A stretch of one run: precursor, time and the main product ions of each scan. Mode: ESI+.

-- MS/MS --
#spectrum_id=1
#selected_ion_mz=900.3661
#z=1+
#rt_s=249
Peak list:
(325.060;55)
(326.066;45)
(327.075;45)
(342.062;96)
(381.073;240)
(382.079;55)
(398.076;445)
(399.079;52)
(413.090;49)
(426.144;83)
(427.152;115)
(434.123;59)
(441.085;77)
(511.113;228)
(512.117;38)
(528.141;999)
(529.147;304)
(530.150;38)
(585.237;50)
(612.223;76)
(613.232;267)
(614.234;40)
(686.211;110)
(710.210;69)
(728.222;179)
(729.222;36)
(882.357;93)
(900.367;390)

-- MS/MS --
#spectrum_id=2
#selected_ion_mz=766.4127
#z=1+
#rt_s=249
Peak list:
(110.071;19)
(191.092;17)
(219.088;58)
(220.072;42)
(237.098;153)
(290.125;124)
(308.135;36)
(347.114;50)
(364.140;93)
(365.124;80)
(382.151;819)
(383.154;90)
(426.176;29)
(435.178;532)
(436.181;71)
(453.188;80)
(479.203;30)
(489.190;26)
(524.227;36)
(603.351;31)
(621.361;204)
(622.364;40)
(730.394;31)
(748.402;135)
(749.407;43)
(766.413;999)

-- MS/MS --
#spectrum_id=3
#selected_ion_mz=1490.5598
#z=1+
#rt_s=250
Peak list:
(155.070;40)
(380.065;22)
(381.073;68)
(383.127;22)
(398.076;94)
(416.113;30)
(434.123;219)
(435.127;30)
(446.123;29)
(463.151;101)
(511.113;76)
(528.141;582)
(529.147;139)
(540.204;21)
(541.211;33)
(568.197;26)
(569.206;82)
(635.223;70)
(636.227;21)
(838.331;144)
(854.333;49)
(855.332;55)
(856.341;999)
(856.427;27)
(857.344;110)

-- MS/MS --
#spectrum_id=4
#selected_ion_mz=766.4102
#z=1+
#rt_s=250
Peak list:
(191.093;15)
(219.088;50)
(220.072;43)
(237.098;142)
(290.125;126)
(308.135;20)
(347.113;43)
(364.141;112)
(365.124;67)
(382.151;748)
(383.154;76)
(426.178;20)
(435.178;493)
(436.180;68)
(453.188;73)
(524.224;40)
(603.350;39)
(621.360;215)
(622.364;37)
(730.391;37)
(748.402;156)
(749.404;32)
(766.413;999)

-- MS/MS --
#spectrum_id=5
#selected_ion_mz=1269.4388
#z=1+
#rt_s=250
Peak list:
(111.044;25)
(137.060;103)
(155.070;157)
(321.076;30)
(374.067;20)
(398.103;31)
(416.113;149)
(417.091;23)
(417.120;39)
(434.123;999)
(435.127;304)
(446.123;85)
(447.126;23)
(463.150;401)
(464.153;120)
(635.224;216)
(636.227;87)

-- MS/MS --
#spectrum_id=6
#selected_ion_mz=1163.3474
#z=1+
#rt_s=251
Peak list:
(111.044;31)
(137.060;119)
(155.070;175)
(321.076;49)
(339.086;21)
(398.102;33)
(416.113;172)
(417.118;31)
(434.124;999)
(435.127;335)
(446.123;92)
(447.128;25)
(463.150;434)
(464.153;99)
(635.224;144)
(636.228;87)

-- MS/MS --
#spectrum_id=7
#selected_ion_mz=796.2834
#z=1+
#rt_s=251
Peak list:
(264.044;40)
(287.020;95)
(297.089;54)
(310.036;46)
(323.070;101)
(325.060;111)
(326.068;82)
(327.075;120)
(342.062;325)
(353.053;59)
(371.066;42)
(380.065;76)
(381.073;386)
(382.078;63)
(398.076;617)
(399.080;68)
(481.153;290)
(482.160;39)
(484.128;82)
(509.148;244)
(511.113;359)
(512.117;73)
(527.156;55)
(528.141;999)
(529.147;287)
(575.171;43)
(778.274;132)
(796.283;465)

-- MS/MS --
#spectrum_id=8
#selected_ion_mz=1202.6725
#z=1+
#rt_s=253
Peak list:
(242.150;767)
(355.234;410)
(386.203;581)
(427.230;622)
(455.225;631)
(486.329;570)
(496.251;507)
(514.262;419)
(524.246;424)
(540.314;573)
(557.365;461)
(568.310;404)
(609.337;392)
(664.305;576)
(671.408;521)
(682.316;852)
(700.326;770)
(777.388;612)
(795.400;862)
(813.410;999)
(852.421;473)
(905.447;446)
(923.458;953)
(941.469;945)
(1036.541;518)
(1054.552;567)
(1159.667;516)
(1185.646;750)

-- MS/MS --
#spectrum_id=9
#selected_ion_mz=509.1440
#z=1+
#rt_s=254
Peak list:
(319.096;135)
(331.060;999)
(332.063;119)
(363.086;340)
(364.090;54)

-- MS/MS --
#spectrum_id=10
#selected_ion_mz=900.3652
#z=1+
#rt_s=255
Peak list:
(325.059;46)
(326.066;46)
(327.075;52)
(342.062;84)
(380.065;42)
(381.073;253)
(382.079;52)
(398.076;423)
(399.077;98)
(413.090;38)
(426.144;48)
(427.153;94)
(441.085;69)
(511.112;186)
(512.119;70)
(528.141;999)
(529.146;291)
(612.224;93)
(613.231;206)
(668.197;42)
(686.212;157)
(687.214;240)
(688.215;111)
(710.212;40)
(728.222;144)
(882.357;112)
(883.357;43)
(900.367;393)

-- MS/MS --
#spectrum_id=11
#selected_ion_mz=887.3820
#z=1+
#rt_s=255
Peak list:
(327.075;25)
(342.062;37)
(381.073;72)
(398.076;144)
(511.113;80)
(528.141;585)
(529.146;150)
(537.215;42)
(565.211;65)
(583.221;32)
(631.231;43)
(834.335;71)
(835.337;28)
(852.346;999)
(853.349;274)

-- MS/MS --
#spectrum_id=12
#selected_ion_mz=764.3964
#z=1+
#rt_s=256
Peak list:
(191.092;19)
(219.088;78)
(220.072;50)
(237.098;184)
(289.150;20)
(290.125;156)
(308.135;39)
(312.217;19)
(347.114;61)
(364.140;113)
(365.124;93)
(380.135;31)
(382.151;854)
(383.154;92)
(433.162;18)
(435.178;627)
(436.181;81)
(436.219;29)
(453.188;65)
(524.225;43)
(601.334;18)
(619.345;278)
(620.349;45)
(746.388;67)
(747.391;18)
(764.398;999)

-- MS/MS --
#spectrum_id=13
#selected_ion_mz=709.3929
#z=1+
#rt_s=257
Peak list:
(120.081;389)
(155.070;25)
(173.128;188)
(201.123;441)
(215.139;999)
(216.143;58)
(217.133;36)
(245.129;61)
(267.149;205)
(295.144;38)
(303.170;237)
(304.174;23)
(330.181;71)
(348.192;571)
(349.196;58)
(362.207;150)
(364.166;22)
(416.112;27)
(434.122;87)
(467.265;39)
(519.175;26)

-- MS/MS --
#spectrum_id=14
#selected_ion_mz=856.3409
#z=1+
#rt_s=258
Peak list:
(325.060;59)
(326.066;51)
(327.075;66)
(342.062;135)
(353.054;56)
(355.131;61)
(380.065;42)
(381.073;287)
(382.079;53)
(383.126;47)
(398.076;534)
(399.078;72)
(454.118;52)
(511.113;320)
(512.117;48)
(523.199;39)
(528.141;999)
(529.147;310)
(541.211;127)
(550.187;48)
(551.196;68)
(568.198;56)
(569.206;260)
(570.209;51)
(686.214;61)
(838.330;210)
(839.332;50)
(856.339;500)

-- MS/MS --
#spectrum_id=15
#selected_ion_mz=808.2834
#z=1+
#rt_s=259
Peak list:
(264.043;45)
(280.038;49)
(287.020;93)
(309.089;66)
(310.035;62)
(324.052;50)
(325.059;107)
(326.067;73)
(327.075;109)
(335.069;110)
(337.059;49)
(342.062;381)
(353.053;61)
(380.065;50)
(381.073;420)
(382.080;65)
(398.076;632)
(399.081;96)
(484.129;54)
(493.154;280)
(511.113;293)
(512.117;66)
(521.148;261)
(528.141;999)
(529.147;309)
(587.168;49)
(790.272;123)
(808.284;535)

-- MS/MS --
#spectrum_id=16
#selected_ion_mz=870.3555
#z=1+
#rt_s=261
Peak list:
(325.060;64)
(326.066;37)
(327.075;36)
(342.062;86)
(353.152;47)
(369.147;127)
(381.073;266)
(381.147;64)
(382.079;52)
(397.142;59)
(398.076;467)
(399.080;55)
(453.154;37)
(454.118;40)
(511.113;246)
(512.117;52)
(528.141;999)
(529.146;271)
(530.152;35)
(554.218;44)
(555.226;169)
(556.231;45)
(582.212;37)
(583.221;355)
(584.225;70)
(852.346;278)
(853.349;84)
(870.357;673)

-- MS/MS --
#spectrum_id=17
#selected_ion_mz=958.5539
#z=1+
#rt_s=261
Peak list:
(242.150;437)
(245.186;223)
(273.119;334)
(355.234;220)
(368.193;245)
(384.189;442)
(386.203;232)
(425.216;254)
(427.230;266)
(437.213;389)
(438.199;194)
(455.225;999)
(473.234;223)
(486.327;283)
(541.298;187)
(550.298;224)
(558.324;192)
(568.309;724)
(586.320;285)
(609.336;197)
(625.331;482)
(627.345;169)
(678.355;333)
(696.368;651)
(714.377;251)
(809.449;265)
(827.464;294)
(958.553;225)

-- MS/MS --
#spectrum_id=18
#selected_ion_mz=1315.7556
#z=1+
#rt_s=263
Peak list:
(242.150;499)
(270.145;360)
(341.182;362)
(386.203;526)
(427.230;552)
(455.224;585)
(496.251;475)
(514.261;412)
(522.304;363)
(540.314;499)
(568.309;401)
(609.335;514)
(610.319;430)
(627.346;554)
(637.331;572)
(655.341;477)
(671.409;399)
(758.441;398)
(795.399;458)
(813.412;416)
(900.513;442)
(908.484;381)
(926.494;401)
(1028.573;388)
(1045.589;782)
(1272.751;999)
(1298.730;545)
(1315.757;958)

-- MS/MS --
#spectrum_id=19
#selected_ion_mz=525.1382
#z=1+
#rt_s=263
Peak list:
(156.077;33)
(227.114;22)
(319.060;84)
(347.055;999)
(348.058;128)
(493.113;107)
(494.116;24)

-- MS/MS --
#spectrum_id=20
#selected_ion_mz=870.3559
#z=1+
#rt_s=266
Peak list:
(325.059;66)
(326.066;33)
(327.074;36)
(337.059;35)
(342.062;80)
(353.054;46)
(363.137;39)
(369.147;146)
(380.065;41)
(381.073;270)
(381.147;46)
(382.079;52)
(397.142;64)
(398.076;456)
(399.080;47)
(511.113;258)
(511.164;33)
(512.118;45)
(528.141;999)
(529.146;291)
(537.216;33)
(539.159;52)
(555.226;172)
(583.221;323)
(584.224;76)
(852.346;193)
(853.349;66)
(870.357;559)

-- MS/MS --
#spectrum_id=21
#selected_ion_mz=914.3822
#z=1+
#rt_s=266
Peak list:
(261.076;93)
(325.060;40)
(327.075;37)
(342.062;134)
(381.073;267)
(382.077;43)
(398.076;477)
(399.078;84)
(413.090;50)
(440.159;37)
(441.084;65)
(441.168;79)
(511.112;210)
(528.102;51)
(528.142;999)
(529.147;335)
(530.149;66)
(626.236;56)
(627.248;206)
(686.213;181)
(687.212;112)
(710.211;54)
(728.221;175)
(733.370;39)
(870.359;235)
(878.362;58)
(896.366;110)
(914.375;340)

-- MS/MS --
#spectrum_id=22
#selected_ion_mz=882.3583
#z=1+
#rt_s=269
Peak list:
(159.092;47)
(289.150;62)
(325.059;62)
(327.076;45)
(342.062;97)
(353.056;71)
(363.136;65)
(381.073;296)
(381.147;109)
(382.080;51)
(398.076;459)
(399.080;54)
(409.142;61)
(454.116;59)
(465.156;50)
(475.230;83)
(511.113;281)
(512.116;49)
(528.142;999)
(529.147;282)
(549.214;44)
(567.226;260)
(577.212;81)
(595.222;386)
(596.226;83)
(864.346;301)
(865.348;109)
(882.354;508)

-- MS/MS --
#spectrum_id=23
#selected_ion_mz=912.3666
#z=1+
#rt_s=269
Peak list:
(298.110;82)
(325.059;45)
(327.075;41)
(342.062;50)
(381.073;270)
(382.078;72)
(395.163;91)
(398.076;484)
(399.078;54)
(410.149;43)
(511.112;237)
(512.119;48)
(526.145;49)
(528.141;999)
(529.146;328)
(539.195;55)
(567.191;50)
(579.227;41)
(596.230;161)
(597.237;124)
(624.225;185)
(625.231;238)
(686.211;177)
(687.215;47)
(733.366;46)
(894.358;186)
(895.358;53)
(912.367;575)

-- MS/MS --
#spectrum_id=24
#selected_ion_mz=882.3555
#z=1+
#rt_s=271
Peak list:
(325.059;55)
(326.066;40)
(327.075;43)
(342.062;71)
(363.137;47)
(365.152;67)
(380.065;44)
(381.073;286)
(381.147;93)
(382.080;53)
(391.131;40)
(393.148;35)
(398.076;453)
(399.080;50)
(409.142;71)
(511.114;273)
(512.118;45)
(528.142;999)
(529.147;268)
(566.220;42)
(567.227;235)
(568.230;47)
(577.212;42)
(595.221;427)
(596.225;67)
(864.346;290)
(865.349;69)
(882.357;533)

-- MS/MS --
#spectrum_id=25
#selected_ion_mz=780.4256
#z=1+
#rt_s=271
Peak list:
(237.099;31)
(290.124;41)
(380.146;36)
(382.151;192)
(383.155;35)
(383.254;42)
(394.152;32)
(395.135;96)
(412.162;558)
(413.165;51)
(419.182;44)
(426.177;82)
(435.178;125)
(436.180;27)
(447.177;30)
(465.188;380)
(466.192;45)
(479.203;50)
(483.199;191)
(484.200;29)
(554.237;35)
(635.375;35)
(744.409;125)
(745.409;36)
(761.407;34)
(762.419;999)
(763.422;257)
(780.429;370)

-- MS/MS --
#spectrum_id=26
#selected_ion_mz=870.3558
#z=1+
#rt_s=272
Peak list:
(325.060;51)
(327.074;39)
(342.062;87)
(351.137;38)
(353.055;39)
(363.136;37)
(369.147;127)
(379.132;40)
(380.066;42)
(381.073;288)
(381.147;50)
(382.079;66)
(397.142;52)
(398.076;464)
(399.080;66)
(511.113;250)
(512.118;63)
(528.142;999)
(529.147;293)
(537.216;40)
(554.217;59)
(555.227;147)
(582.213;46)
(583.222;309)
(584.226;63)
(852.347;181)
(853.349;67)
(870.357;520)

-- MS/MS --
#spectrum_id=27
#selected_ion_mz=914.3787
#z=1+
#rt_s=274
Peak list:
(145.827;60)
(159.092;59)
(280.038;69)
(294.156;57)
(325.058;76)
(326.066;57)
(342.062;138)
(353.054;101)
(381.072;288)
(382.080;70)
(398.077;314)
(399.077;114)
(408.923;57)
(439.212;92)
(441.168;69)
(511.112;265)
(528.141;999)
(529.147;320)
(530.149;58)
(543.106;61)
(599.251;62)
(627.248;149)
(643.300;106)
(686.209;165)
(687.209;98)
(728.221;182)
(751.312;78)
(914.378;282)

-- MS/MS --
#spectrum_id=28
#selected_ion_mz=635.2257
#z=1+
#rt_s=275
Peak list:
(111.044;44)
(137.060;290)
(155.070;377)
(293.081;34)
(321.076;102)
(339.087;56)
(374.066;43)
(388.117;30)
(398.103;98)
(416.113;399)
(416.141;20)
(417.093;30)
(417.120;63)
(434.124;999)
(435.127;172)
(446.124;173)
(447.126;27)
(463.150;444)
(464.153;56)
(635.221;39)

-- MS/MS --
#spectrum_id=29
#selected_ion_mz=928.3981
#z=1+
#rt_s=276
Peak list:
(314.141;41)
(325.060;55)
(337.121;48)
(339.137;35)
(365.116;57)
(380.065;42)
(381.073;242)
(382.080;44)
(393.184;45)
(398.076;432)
(399.080;49)
(427.189;42)
(455.184;34)
(511.113;229)
(512.117;42)
(528.141;999)
(529.147;267)
(612.260;85)
(613.268;170)
(623.253;62)
(640.255;116)
(641.263;312)
(642.266;56)
(838.331;34)
(892.377;51)
(910.388;204)
(911.391;70)
(928.399;784)

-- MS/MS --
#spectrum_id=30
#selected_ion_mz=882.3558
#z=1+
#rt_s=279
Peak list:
(325.059;59)
(342.062;72)
(363.137;41)
(365.152;39)
(380.064;40)
(381.073;290)
(381.147;71)
(382.079;54)
(391.131;48)
(398.076;459)
(399.080;53)
(409.142;57)
(454.117;44)
(511.113;275)
(512.116;47)
(526.148;42)
(528.141;999)
(529.146;280)
(549.215;76)
(567.226;266)
(568.229;39)
(577.210;67)
(595.221;421)
(596.224;71)
(846.336;46)
(864.346;331)
(865.349;90)
(882.357;429)

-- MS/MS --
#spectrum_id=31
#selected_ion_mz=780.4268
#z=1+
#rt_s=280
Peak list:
(237.098;28)
(238.098;46)
(240.113;42)
(382.151;106)
(383.154;34)
(393.678;28)
(394.151;77)
(394.180;30)
(395.135;247)
(396.138;32)
(410.145;41)
(411.149;42)
(412.162;999)
(413.165;119)
(419.182;103)
(435.178;74)
(436.181;29)
(447.177;52)
(464.175;31)
(465.188;880)
(466.191;105)
(483.199;314)
(484.200;35)
(554.236;71)
(744.407;48)
(762.419;360)
(763.422;120)
(780.429;872)

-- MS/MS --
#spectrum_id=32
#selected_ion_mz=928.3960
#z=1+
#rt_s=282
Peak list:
(159.092;36)
(170.060;36)
(325.059;57)
(365.116;67)
(380.066;38)
(381.073;201)
(382.080;74)
(398.076;413)
(426.181;34)
(427.188;36)
(455.184;34)
(511.112;222)
(512.118;34)
(528.142;999)
(529.147;231)
(572.296;34)
(612.260;83)
(613.267;183)
(640.254;115)
(641.264;303)
(642.268;62)
(686.211;34)
(854.322;38)
(884.372;79)
(892.374;65)
(910.390;194)
(911.392;54)
(928.398;654)

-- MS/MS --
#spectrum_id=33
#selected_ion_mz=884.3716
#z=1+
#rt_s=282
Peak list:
(325.059;57)
(326.066;41)
(327.075;36)
(342.062;69)
(353.054;40)
(365.152;47)
(367.168;47)
(380.065;43)
(381.073;264)
(382.079;49)
(383.163;135)
(395.163;73)
(398.076;435)
(399.080;50)
(411.157;65)
(467.171;39)
(511.113;236)
(512.117;45)
(528.141;999)
(529.147;269)
(568.234;44)
(569.242;188)
(570.247;41)
(597.237;371)
(598.240;66)
(866.362;242)
(867.365;64)
(884.372;685)

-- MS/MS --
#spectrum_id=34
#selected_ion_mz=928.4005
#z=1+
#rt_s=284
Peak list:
(342.062;63)
(344.077;49)
(381.074;167)
(382.079;49)
(398.076;375)
(441.085;49)
(511.115;106)
(512.115;103)
(520.204;46)
(526.146;55)
(527.152;60)
(528.142;999)
(529.148;304)
(597.236;73)
(612.256;77)
(613.267;127)
(640.257;64)
(641.263;153)
(642.266;62)
(658.992;43)
(686.206;41)
(799.012;46)
(816.080;44)
(866.355;69)
(884.372;367)
(892.373;59)
(910.383;144)
(928.398;526)

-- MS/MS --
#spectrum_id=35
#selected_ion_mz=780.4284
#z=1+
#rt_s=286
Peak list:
(176.070;21)
(238.097;35)
(240.113;37)
(280.227;24)
(366.156;23)
(382.151;28)
(394.151;65)
(395.135;230)
(396.137;26)
(410.147;24)
(411.149;25)
(412.162;999)
(413.165;110)
(419.183;100)
(426.178;23)
(435.177;26)
(447.178;43)
(463.171;20)
(465.188;783)
(466.192;110)
(483.199;333)
(484.202;46)
(554.236;64)
(744.408;53)
(762.419;480)
(763.421;104)
(780.429;782)

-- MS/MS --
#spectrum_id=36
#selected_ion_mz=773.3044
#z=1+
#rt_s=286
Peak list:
(159.092;36)
(280.038;73)
(287.020;104)
(298.035;65)
(307.048;38)
(309.064;35)
(310.034;54)
(313.121;38)
(324.051;81)
(325.036;33)
(325.059;154)
(326.066;47)
(327.075;43)
(342.062;407)
(366.086;39)
(380.065;39)
(398.076;149)
(442.179;39)
(445.117;57)
(458.174;102)
(472.099;61)
(486.168;38)
(489.130;999)
(490.136;192)
(563.204;35)
(591.199;81)
(755.293;150)
(773.304;478)

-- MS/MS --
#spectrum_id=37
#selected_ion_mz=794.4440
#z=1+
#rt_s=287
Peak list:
(176.071;18)
(289.150;11)
(363.145;11)
(380.172;20)
(408.167;25)
(409.150;108)
(426.177;471)
(427.180;50)
(433.198;45)
(479.204;290)
(480.207;35)
(497.214;114)
(498.217;15)
(568.252;31)
(730.428;12)
(748.439;33)
(758.423;17)
(776.434;261)
(777.437;65)
(794.445;999)

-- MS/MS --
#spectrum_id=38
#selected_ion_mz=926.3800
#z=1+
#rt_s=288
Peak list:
(312.126;61)
(325.059;61)
(342.062;39)
(353.054;36)
(353.153;36)
(380.065;39)
(381.073;301)
(382.080;54)
(398.076;486)
(399.079;52)
(409.179;77)
(452.159;58)
(511.113;222)
(512.116;45)
(528.141;999)
(529.147;316)
(539.195;38)
(553.210;56)
(610.245;158)
(611.252;145)
(612.257;36)
(638.240;202)
(639.247;248)
(640.251;43)
(686.209;39)
(908.373;183)
(909.373;39)
(926.383;508)

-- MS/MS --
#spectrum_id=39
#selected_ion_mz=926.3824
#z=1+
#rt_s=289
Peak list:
(312.125;80)
(325.060;58)
(337.059;34)
(342.062;38)
(353.152;37)
(379.131;38)
(380.065;46)
(381.073;259)
(382.080;49)
(398.076;437)
(399.079;42)
(407.162;35)
(409.178;103)
(452.158;46)
(511.113;256)
(512.118;33)
(528.141;999)
(529.147;258)
(553.210;54)
(581.205;47)
(610.245;199)
(611.252;130)
(638.240;193)
(639.247;234)
(640.251;42)
(908.372;171)
(909.375;54)
(926.383;527)

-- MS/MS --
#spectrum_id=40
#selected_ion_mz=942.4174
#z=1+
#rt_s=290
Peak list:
(327.074;29)
(342.063;35)
(351.135;29)
(380.064;29)
(381.073;169)
(398.076;318)
(441.204;29)
(511.112;185)
(528.141;999)
(529.146;217)
(553.209;40)
(581.206;73)
(610.242;27)
(626.276;56)
(627.283;50)
(637.266;49)
(638.235;37)
(639.246;47)
(655.279;110)
(868.343;257)
(869.339;40)
(906.392;168)
(907.399;39)
(908.372;87)
(924.404;224)
(925.404;85)
(926.384;316)
(942.413;248)

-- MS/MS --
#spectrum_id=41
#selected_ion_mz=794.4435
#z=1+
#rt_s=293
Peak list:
(176.070;15)
(363.145;11)
(380.172;19)
(395.135;23)
(408.166;25)
(409.150;110)
(410.152;14)
(412.162;150)
(413.165;17)
(419.182;14)
(426.177;486)
(427.180;58)
(433.198;42)
(465.188;117)
(466.192;14)
(479.204;293)
(480.207;43)
(483.199;45)
(497.214;128)
(498.217;15)
(554.236;11)
(568.251;38)
(730.429;14)
(748.439;25)
(758.423;44)
(776.434;524)
(777.437;122)
(794.445;999)

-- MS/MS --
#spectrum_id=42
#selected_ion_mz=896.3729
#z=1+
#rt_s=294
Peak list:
(325.059;73)
(342.063;83)
(353.054;50)
(371.065;35)
(377.152;41)
(380.064;61)
(381.073;240)
(382.080;39)
(395.163;69)
(398.076;436)
(399.079;49)
(405.147;40)
(407.163;38)
(423.157;47)
(511.113;229)
(512.119;61)
(526.146;46)
(528.141;999)
(529.147;263)
(563.231;74)
(581.242;170)
(591.226;58)
(609.237;334)
(610.238;46)
(860.351;79)
(878.361;414)
(879.369;109)
(896.374;377)

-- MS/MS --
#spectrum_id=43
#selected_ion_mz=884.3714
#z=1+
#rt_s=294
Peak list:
(325.059;65)
(327.076;47)
(342.062;75)
(353.054;47)
(377.152;49)
(380.065;50)
(381.073;286)
(382.079;61)
(383.163;165)
(395.163;52)
(398.076;487)
(399.080;50)
(411.158;65)
(467.171;41)
(511.113;237)
(512.117;58)
(528.141;999)
(529.146;288)
(551.231;42)
(568.232;47)
(569.242;184)
(570.247;44)
(596.227;44)
(597.237;358)
(598.240;58)
(866.362;238)
(867.365;71)
(884.372;542)

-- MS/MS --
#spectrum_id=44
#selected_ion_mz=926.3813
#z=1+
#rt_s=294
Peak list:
(312.125;63)
(325.060;49)
(380.065;88)
(381.073;248)
(382.079;47)
(398.076;454)
(399.080;40)
(407.162;46)
(409.179;80)
(424.165;39)
(437.174;39)
(452.159;52)
(453.167;46)
(511.113;231)
(512.117;40)
(528.141;999)
(529.146;255)
(539.195;37)
(567.188;36)
(610.245;133)
(611.250;125)
(621.236;43)
(638.240;178)
(639.247;251)
(686.209;70)
(908.372;157)
(909.372;47)
(926.383;535)

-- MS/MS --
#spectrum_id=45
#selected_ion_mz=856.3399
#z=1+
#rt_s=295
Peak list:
(159.092;40)
(287.020;63)
(324.052;44)
(325.059;90)
(326.067;73)
(327.075;88)
(342.062;218)
(380.066;45)
(381.073;262)
(382.079;57)
(398.076;466)
(399.077;67)
(413.090;52)
(441.085;60)
(499.188;152)
(500.192;66)
(507.104;46)
(511.113;206)
(512.118;60)
(528.141;999)
(529.147;301)
(569.206;116)
(686.211;95)
(710.208;67)
(728.222;127)
(812.316;145)
(838.333;43)
(856.342;317)

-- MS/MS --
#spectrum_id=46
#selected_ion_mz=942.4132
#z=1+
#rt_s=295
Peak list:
(325.060;61)
(351.137;53)
(353.054;40)
(353.153;33)
(369.148;43)
(379.131;51)
(381.073;221)
(382.079;36)
(398.076;408)
(399.079;46)
(469.200;33)
(511.113;230)
(512.117;41)
(528.141;999)
(529.147;249)
(581.206;36)
(609.275;33)
(626.275;86)
(627.284;151)
(637.269;55)
(654.270;100)
(655.279;239)
(656.282;48)
(852.344;37)
(906.398;58)
(924.404;213)
(925.405;62)
(942.414;764)

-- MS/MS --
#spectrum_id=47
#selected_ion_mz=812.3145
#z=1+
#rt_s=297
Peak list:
(264.043;59)
(287.020;137)
(313.121;68)
(324.052;61)
(325.059;131)
(326.043;62)
(326.067;103)
(327.075;122)
(337.060;72)
(342.062;408)
(353.054;99)
(380.065;59)
(381.073;428)
(382.079;92)
(398.076;685)
(399.080;73)
(454.117;62)
(484.127;61)
(497.185;318)
(498.189;55)
(511.113;364)
(512.117;63)
(525.179;218)
(528.141;999)
(529.147;305)
(591.198;66)
(794.305;158)
(812.315;568)

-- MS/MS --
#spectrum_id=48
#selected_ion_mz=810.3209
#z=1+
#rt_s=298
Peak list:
(285.024;34)
(323.064;47)
(324.072;44)
(325.081;37)
(340.067;148)
(351.058;32)
(379.078;149)
(396.080;233)
(409.149;37)
(410.154;47)
(426.177;157)
(427.180;196)
(428.183;49)
(479.203;92)
(480.207;122)
(495.190;105)
(497.215;32)
(498.218;48)
(509.118;119)
(523.184;90)
(526.146;358)
(527.152;108)
(773.441;49)
(791.453;999)
(792.309;53)
(792.456;504)
(793.461;28)
(810.320;196)

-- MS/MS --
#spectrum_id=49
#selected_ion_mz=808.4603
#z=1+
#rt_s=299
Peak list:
(409.151;59)
(426.177;299)
(427.180;32)
(433.198;23)
(479.204;163)
(480.207;25)
(497.214;72)
(772.439;53)
(790.450;999)
(791.453;292)
(808.465;44)

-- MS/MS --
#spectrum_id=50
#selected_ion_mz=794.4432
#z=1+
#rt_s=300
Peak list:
(176.070;18)
(380.172;15)
(395.134;14)
(408.167;29)
(409.150;106)
(410.154;14)
(412.161;65)
(426.177;442)
(427.180;77)
(433.198;31)
(465.188;42)
(479.168;10)
(479.204;284)
(480.207;61)
(483.199;17)
(497.214;126)
(498.218;23)
(568.251;35)
(730.431;10)
(748.436;32)
(749.441;12)
(758.426;26)
(776.434;386)
(777.437;108)
(794.445;999)

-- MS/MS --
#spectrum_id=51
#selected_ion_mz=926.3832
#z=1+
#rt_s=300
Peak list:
(287.018;45)
(302.150;81)
(325.058;63)
(339.011;39)
(342.062;233)
(379.055;40)
(381.074;175)
(382.080;83)
(398.076;248)
(399.075;116)
(437.100;47)
(454.122;55)
(471.409;44)
(511.113;85)
(528.141;536)
(529.147;161)
(574.037;41)
(610.246;49)
(611.250;52)
(638.239;88)
(639.245;114)
(668.203;114)
(686.210;999)
(687.213;144)
(808.664;42)
(823.854;48)
(908.369;116)
(926.385;221)

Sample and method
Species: Streptomyces sp.
MS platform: Q Exactive
This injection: medium: ISP-2 agar; material: culture extract; time: 14 days; method: C18 reversed phase, positive mode DDA, Q Exactive; extract: methanol
Dataset: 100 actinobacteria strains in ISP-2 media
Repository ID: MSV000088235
